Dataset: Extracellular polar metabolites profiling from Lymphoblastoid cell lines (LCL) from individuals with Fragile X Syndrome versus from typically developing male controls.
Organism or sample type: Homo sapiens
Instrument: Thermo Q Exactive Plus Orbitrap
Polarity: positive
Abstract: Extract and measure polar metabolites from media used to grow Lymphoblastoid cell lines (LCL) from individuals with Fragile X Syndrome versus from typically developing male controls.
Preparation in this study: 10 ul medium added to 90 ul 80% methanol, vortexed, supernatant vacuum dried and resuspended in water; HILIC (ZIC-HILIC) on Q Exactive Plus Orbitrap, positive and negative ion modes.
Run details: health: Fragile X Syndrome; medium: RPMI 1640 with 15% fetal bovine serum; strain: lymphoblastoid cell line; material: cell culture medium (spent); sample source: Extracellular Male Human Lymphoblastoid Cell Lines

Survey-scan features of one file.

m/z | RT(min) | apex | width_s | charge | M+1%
416.860 | 9.62 | 4.0e5 | 12 | - | -
98.984 | 9.62 | 1.2e5 | 14 | - | -
237.954 | 9.62 | 1.1e5 | 75 | - | -
294.905 | 9.62 | 5.4e4 | 26 | - | -
237.087 | 9.62 | 5.0e4 | 12 | - | -
392.881 | 9.62 | 4.7e4 | 23 | - | -
309.973 | 9.62 | 4.6e4 | 20 | - | -
215.102 | 9.62 | 3.9e4 | 12 | - | -
188.110 | 9.62 | 3.8e4 | 14 | - | -
502.315 | 9.62 | 3.7e4 | 12 | - | -
213.160 | 9.62 | 3.6e4 | 10 | - | -
263.123 | 9.62 | 3.2e4 | 7 | - | -
199.108 | 9.62 | 2.7e4 | 9 | - | -
460.823 | 9.65 | 2.3e5 | 20 | - | -
203.006 | 9.65 | 1.5e5 | 19 | - | -
120.966 | 9.65 | 8.5e4 | 40 | - | -
293.907 | 9.65 | 7.4e4 | 46 | - | -
293.097 | 9.65 | 5.9e4 | 19 | - | -
178.035 | 9.65 | 4.8e4 | 46 | - | -
335.073 | 9.65 | 4.6e4 | 7 | - | -
155.081 | 9.65 | 4.0e4 | 20 | - | -
81.058 | 9.65 | 3.5e4 | 14 | - | -
658.740 | 9.65 | 3.5e4 | 7 | - | -
110.060 | 9.67 | 3.4e5 | 26 | - | -
136.062 | 9.67 | 7.9e4 | 29 | - | -
153.066 | 9.67 | 5.8e4 | 68 | - | -
238.071 | 9.67 | 5.4e4 | 13 | - | -
318.202 | 9.67 | 4.3e4 | 9 | - | -
193.097 | 9.67 | 3.4e4 | 14 | - | -
680.722 | 9.67 | 3.2e4 | 9 | - | -
232.118 | 9.67 | 3.0e4 | 12 | - | -
236.957 | 9.69 | 1.9e5 | 74 | - | -
154.086 | 9.69 | 9.6e4 | 19 | - | -
578.774 | 9.69 | 8.1e4 | 12 | - | -
276.155 | 9.69 | 6.9e4 | 13 | - | -
124.040 | 9.69 | 5.0e4 | 13 | - | -
334.933 | 9.69 | 4.9e4 | 49 | - | -
149.071 | 9.69 | 4.9e4 | 46 | - | -
684.201 | 9.69 | 4.8e4 | 58 | - | -
506.976 | 9.69 | 4.8e4 | 13 | - | -
